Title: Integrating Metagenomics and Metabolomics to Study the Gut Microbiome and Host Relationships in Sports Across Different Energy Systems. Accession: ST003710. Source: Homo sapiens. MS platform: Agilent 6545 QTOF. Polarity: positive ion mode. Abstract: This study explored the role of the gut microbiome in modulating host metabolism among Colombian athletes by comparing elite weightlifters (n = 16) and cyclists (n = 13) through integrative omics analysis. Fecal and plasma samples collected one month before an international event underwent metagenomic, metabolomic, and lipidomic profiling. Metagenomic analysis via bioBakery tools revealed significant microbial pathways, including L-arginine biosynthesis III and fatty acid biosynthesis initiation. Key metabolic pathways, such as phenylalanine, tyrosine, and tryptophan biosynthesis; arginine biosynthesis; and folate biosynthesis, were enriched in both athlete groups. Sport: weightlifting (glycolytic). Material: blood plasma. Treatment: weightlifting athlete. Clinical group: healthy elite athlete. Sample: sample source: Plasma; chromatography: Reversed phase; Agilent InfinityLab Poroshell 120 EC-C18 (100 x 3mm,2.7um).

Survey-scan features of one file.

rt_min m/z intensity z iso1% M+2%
11.69 450.357 2.8e3 - - -
11.69 1064.671 2.6e3 - - -
11.69 550.260 2.6e3 1 42 -
11.69 599.269 2.6e3 - - -
11.69 781.957 2.6e3 2 52 -
11.69 1042.589 2.3e3 - - -
11.69 600.264 1.9e3 - - -
11.69 283.264 1.7e3 - - -
11.69 780.993 1.5e3 2 73 -
11.69 497.059 1.2e3 - - -
11.71 1035.639 6.6e3 1 47 -
11.71 459.249 6.2e3 1 28 -
11.71 1074.596 5.1e3 1 70 -
11.71 568.339 3.8e3 1 38 -
11.71 580.293 3.1e3 1 52 -
11.71 564.316 3.1e3 1 43 -
11.71 539.313 2.7e3 - - -
11.71 533.787 2.7e3 - - -
11.71 765.984 2.7e3 1 77 -
11.71 842.346 2.1e3 - - -
11.71 1094.598 2.0e3 1 72 -
11.71 757.490 2.0e3 - - -
11.71 783.337 1.6e3 - - -
11.71 863.324 1.5e3 - - -
11.71 593.263 1.4e3 - - -
11.71 343.155 1.2e3 - - -
11.72 585.231 5.5e3 - - -
11.72 480.309 5.3e3 - - -
11.72 104.127 4.1e3 - - -
11.72 618.248 4.1e3 1 45 -
11.72 339.291 4.0e3 - - -
11.72 601.246 3.0e3 1 47 -
11.72 663.244 3.0e3 1 60 -
11.72 688.329 2.1e3 - - -
11.72 579.264 2.1e3 - - -
11.72 584.312 1.4e3 - - -
11.72 613.301 1.3e3 - - -
11.72 805.319 1.1e3 - - -
11.74 634.292 4.2e3 1 32 -
11.74 606.298 3.0e3 - - -
